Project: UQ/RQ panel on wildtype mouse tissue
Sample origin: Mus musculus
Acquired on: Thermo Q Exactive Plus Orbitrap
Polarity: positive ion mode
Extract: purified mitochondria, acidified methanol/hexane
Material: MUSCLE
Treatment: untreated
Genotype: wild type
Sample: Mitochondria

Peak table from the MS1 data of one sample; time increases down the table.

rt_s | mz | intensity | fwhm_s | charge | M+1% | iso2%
390 | 943.727 | 2.1e4 | 14 | - | - | -
390 | 863.619 | 1.9e4 | 40 | - | - | -
390 | 817.471 | 1.7e4 | 4 | - | - | -
390 | 648.632 | 1.5e4 | 33 | - | - | -
390 | 648.471 | 1.4e4 | 9 | - | - | -
391 | 927.837 | 2.4e4 | 13 | - | - | -
391 | 687.614 | 1.7e4 | 5 | - | - | -
391 | 642.601 | 1.7e4 | 21 | - | - | -
392 | 731.492 | 2.5e4 | 24 | - | - | -
392 | 726.461 | 2.1e4 | 7 | - | - | -
392 | 730.551 | 2.0e4 | 9 | - | - | -
392 | 955.770 | 4.9e4 | 12 | 1 | 75 | 34
393 | 971.743 | 4.0e4 | 10 | 1 | 74 | -
393 | 923.750 | 2.8e4 | 7 | - | - | -
393 | 682.636 | 4.1e4 | 41 | 1 | 51 | -
393 | 911.696 | 3.4e4 | 8 | - | - | -
393 | 917.717 | 3.0e4 | 10 | - | - | -
393 | 695.636 | 2.1e4 | 38 | - | - | -
393 | 637.609 | 2.0e4 | 5 | - | - | -
393 | 934.704 | 1.7e4 | 6 | - | - | -
393 | 700.554 | 1.7e4 | 52 | - | - | -
393 | 858.663 | 1.6e4 | 5 | - | - | -
394 | 987.712 | 1.9e4 | 8 | - | - | -
394 | 617.470 | 1.8e4 | 25 | - | - | -
394 | 989.718 | 1.5e4 | 11 | 1 | 54 | -
395 | 878.722 | 3.1e4 | 8 | - | - | -
395 | 622.618 | 1.8e4 | 25 | 1 | 57 | -
395 | 693.470 | 1.6e4 | 20 | - | - | -
395 | 717.553 | 1.5e4 | 39 | - | - | -
395 | 825.713 | 1.4e4 | 6 | - | - | -
395 | 682.491 | 2.3e4 | 37 | - | - | -
395 | 601.464 | 1.9e4 | 15 | - | - | -
395 | 777.580 | 1.8e4 | 55 | - | - | -
395 | 609.600 | 1.6e4 | 18 | - | - | -
396 | 698.660 | 2.7e4 | 38 | - | - | -
396 | 618.631 | 2.3e4 | 47 | - | - | -
396 | 649.435 | 1.9e4 | 11 | - | - | -
396 | 912.818 | 2.7e4 | 8 | - | - | -
396 | 642.500 | 2.5e4 | 23 | - | - | -
396 | 913.809 | 1.7e4 | 6 | - | - | -
396 | 705.516 | 1.5e4 | 18 | - | - | -
396 | 988.724 | 1.4e4 | 4 | - | - | -
397 | 817.471 | 1.7e4 | 4 | - | - | -
398 | 914.830 | 2.3e4 | 7 | - | - | -
398 | 628.605 | 2.2e4 | 48 | - | - | -
398 | 918.709 | 1.9e4 | 19 | - | - | -
398 | 962.690 | 1.8e4 | 3 | - | - | -
398 | 891.738 | 7.3e4 | 8 | 1 | 72 | -
398 | 861.775 | 7.2e4 | 8 | - | - | -
398 | 907.708 | 6.6e4 | 10 | 1 | 57 | -
398 | 867.700 | 4.5e4 | 4 | - | - | -
398 | 679.479 | 3.0e4 | 9 | - | - | -
398 | 796.527 | 2.1e4 | 8 | - | - | -
398 | 889.821 | 1.8e4 | 9 | 1 | 79 | -
398 | 863.793 | 1.4e4 | 12 | 2 | 68 | -
398 | 791.557 | 1.4e4 | 13 | - | - | -
399 | 721.500 | 1.7e4 | 26 | - | - | -
399 | 659.514 | 1.7e4 | 22 | - | - | -
399 | 880.631 | 5.2e4 | 12 | - | - | -
399 | 935.706 | 2.8e4 | 6 | - | - | -
399 | 933.706 | 2.3e4 | 11 | 1 | 52 | -
399 | 884.691 | 1.9e4 | 7 | - | - | -
399 | 956.792 | 1.7e4 | 6 | - | - | -
400 | 862.782 | 4.6e4 | 9 | - | - | -
400 | 883.675 | 3.8e4 | 14 | - | - | -
400 | 637.621 | 2.4e4 | 15 | - | - | -
400 | 871.744 | 1.7e4 | 11 | - | - | -
400 | 949.693 | 1.6e4 | 9 | - | - | -
400 | 601.475 | 1.6e4 | 5 | - | - | -
401 | 834.756 | 6.7e4 | 7 | 1 | 60 | 40
401 | 839.716 | 5.3e4 | 7 | 1 | 71 | -
401 | 664.619 | 4.5e4 | 46 | 1 | 45 | -
401 | 951.659 | 2.8e4 | 6 | - | - | -
401 | 975.763 | 2.6e4 | 10 | - | - | -
401 | 918.696 | 1.7e4 | 9 | - | - | -
401 | 811.556 | 1.4e4 | 5 | - | - | -
401 | 855.681 | 5.5e4 | 7 | 1 | 50 | -
401 | 817.451 | 2.8e4 | 17 | - | - | -
401 | 841.679 | 2.4e4 | 5 | - | - | -
401 | 767.530 | 2.0e4 | 22 | - | - | -
401 | 857.661 | 1.9e4 | 6 | 1 | 77 | -
401 | 677.479 | 1.8e4 | 15 | - | - | -
401 | 936.695 | 1.6e4 | 5 | - | - | -
401 | 832.645 | 1.5e4 | 8 | - | - | -
402 | 952.304 | 4.0e4 | 7 | 1 | 91 | 85
402 | 950.842 | 3.2e4 | 7 | - | - | -
402 | 974.761 | 2.5e4 | 10 | - | - | -
403 | 808.747 | 2.5e4 | 6 | - | - | -
403 | 645.507 | 1.8e4 | 12 | - | - | -
403 | 935.697 | 2.5e4 | 11 | - | - | -
403 | 813.700 | 2.0e4 | 6 | - | - | -
403 | 829.670 | 1.6e4 | 7 | - | - | -
403 | 673.525 | 1.4e4 | 5 | - | - | -
404 | 917.703 | 3.4e4 | 10 | - | - | -
404 | 665.631 | 1.9e4 | 23 | - | - | -
404 | 943.705 | 1.8e4 | 10 | - | - | -
404 | 686.425 | 4.6e4 | 18 | - | - | -
404 | 750.523 | 2.8e4 | 43 | - | - | -
404 | 810.549 | 2.5e4 | 38 | - | - | -
404 | 726.455 | 2.3e4 | 25 | - | - | -
404 | 972.745 | 2.3e4 | 10 | 1 | 95 | -
404 | 650.649 | 2.1e4 | 12 | - | - | -
404 | 762.559 | 2.1e4 | 47 | - | - | -
404 | 604.610 | 1.7e4 | 44 | - | - | -
404 | 643.516 | 1.7e4 | 76 | - | - | -
405 | 950.828 | 3.6e4 | 6 | 1 | 66 | -
405 | 710.513 | 2.8e4 | 92 | - | - | -
405 | 871.728 | 2.2e4 | 7 | - | - | -
405 | 910.686 | 2.0e4 | 4 | - | - | -
405 | 673.536 | 1.7e4 | 6 | - | - | -
406 | 957.773 | 2.3e4 | 7 | 1 | 42 | -
406 | 631.544 | 2.2e4 | 18 | - | - | -
406 | 885.679 | 2.0e4 | 4 | - | - | -
406 | 943.721 | 1.7e4 | 6 | - | - | -
406 | 774.580 | 1.6e4 | 7 | - | - | -
406 | 956.765 | 2.3e4 | 8 | - | - | -
406 | 733.551 | 1.6e4 | 22 | - | - | -
408 | 973.740 | 1.9e4 | 10 | - | - | -
408 | 811.565 | 1.4e4 | 16 | - | - | -
408 | 658.511 | 3.0e4 | 70 | - | - | -
408 | 957.762 | 2.1e4 | 6 | - | - | -
408 | 994.759 | 1.9e4 | 9 | - | - | -
409 | 964.713 | 4.5e4 | 15 | 1 | 84 | -
409 | 649.433 | 2.3e4 | 10 | - | - | -
409 | 677.468 | 2.2e4 | 7 | - | - | -
409 | 751.525 | 1.9e4 | 52 | - | - | -
409 | 931.768 | 7.1e4 | 11 | 1 | 67 | -
409 | 686.544 | 2.3e4 | 50 | 1 | 50 | -
409 | 661.503 | 2.1e4 | 21 | 1 | 44 | -
409 | 689.524 | 1.9e4 | 70 | - | - | -
409 | 912.709 | 1.9e4 | 9 | - | - | -
410 | 947.740 | 5.5e4 | 19 | 1 | 55 | 29
410 | 645.497 | 1.7e4 | 3 | - | - | -
410 | 633.453 | 1.4e4 | 12 | - | - | -
411 | 963.713 | 5.7e4 | 12 | - | - | -
411 | 693.471 | 1.8e4 | 10 | - | - | -
411 | 928.843 | 5.0e4 | 9 | 1 | 61 | -
411 | 990.730 | 2.1e4 | 12 | 1 | 61 | -
411 | 767.535 | 1.9e4 | 12 | - | - | -
412 | 927.843 | 2.1e4 | 4 | - | - | -
412 | 940.726 | 1.8e4 | 6 | - | - | -
412 | 886.705 | 1.7e4 | 10 | - | - | -
412 | 731.487 | 1.5e4 | 5 | - | - | -
413 | 642.513 | 3.4e4 | 120 | - | - | -
413 | 775.578 | 1.6e4 | 26 | - | - | -
413 | 633.445 | 1.6e4 | 6 | - | - | -
413 | 622.440 | 1.4e4 | 28 | - | - | -
413 | 747.536 | 1.4e4 | 25 | - | - | -
413 | 905.611 | 1.4e4 | 6 | - | - | -
414 | 766.529 | 4.2e4 | 242 | - | - | -
414 | 658.511 | 3.1e4 | 170 | - | - | -
414 | 713.444 | 2.3e4 | 51 | - | - | -
414 | 904.843 | 2.3e4 | 10 | - | - | -
414 | 878.830 | 2.0e4 | 4 | - | - | -
414 | 910.706 | 2.0e4 | 5 | - | - | -
414 | 791.556 | 1.7e4 | 22 | - | - | -
414 | 956.864 | 1.5e4 | 10 | - | - | -
414 | 674.501 | 1.5e4 | 8 | - | - | -
414 | 754.525 | 1.5e4 | 9 | - | - | -
414 | 967.679 | 1.4e4 | 6 | - | - | -
414 | 670.421 | 1.4e4 | 28 | - | - | -
415 | 753.507 | 2.3e4 | 9 | - | - | -
415 | 937.703 | 7.0e4 | 20 | - | - | -
415 | 939.697 | 3.6e4 | 20 | - | - | -
415 | 669.422 | 3.5e4 | 17 | - | - | -
415 | 649.443 | 2.8e4 | 17 | 1 | 47 | -
415 | 854.169 | 2.4e4 | 7 | 1 | 66 | 55
415 | 677.481 | 2.2e4 | 18 | - | - | -
415 | 904.857 | 2.0e4 | 4 | - | - | -
415 | 817.473 | 1.9e4 | 8 | - | - | -
415 | 891.683 | 1.7e4 | 9 | - | - | -
415 | 790.584 | 1.7e4 | 32 | - | - | -
415 | 757.467 | 1.6e4 | 44 | - | - | -
415 | 873.723 | 1.5e4 | 6 | - | - | -
415 | 726.467 | 1.4e4 | 9 | - | - | -
416 | 600.471 | 3.7e4 | 200 | - | - | -
416 | 732.557 | 2.3e4 | 59 | - | - | -
416 | 810.547 | 2.2e4 | 7 | - | - | -
416 | 683.432 | 1.5e4 | 12 | - | - | -
416 | 639.412 | 1.4e4 | 6 | - | - | -
417 | 666.471 | 2.0e4 | 17 | - | - | -
417 | 788.609 | 2.0e4 | 32 | - | - | -
417 | 633.641 | 1.9e4 | 52 | - | - | -
417 | 648.464 | 1.5e4 | 37 | - | - | -
417 | 938.700 | 4.5e4 | 18 | - | - | -
417 | 753.518 | 1.9e4 | 10 | - | - | -
417 | 853.176 | 1.7e4 | 12 | - | - | -
418 | 605.417 | 2.3e4 | 32 | - | - | -
418 | 629.501 | 2.1e4 | 74 | - | - | -
418 | 601.518 | 2.0e4 | 3 | - | - | -
418 | 633.453 | 1.6e4 | 14 | - | - | -
418 | 659.510 | 1.6e4 | 24 | - | - | -
418 | 631.631 | 1.4e4 | 39 | - | - | -
418 | 875.260 | 1.4e4 | 7 | - | - | -
419 | 911.693 | 6.6e4 | 15 | - | - | -
419 | 868.699 | 2.1e4 | 15 | - | - | -
419 | 705.510 | 1.5e4 | 22 | - | - | -
419 | 619.625 | 1.4e4 | 14 | - | - | -
419 | 913.698 | 3.2e4 | 15 | - | - | -
419 | 885.679 | 2.9e4 | 9 | - | - | -
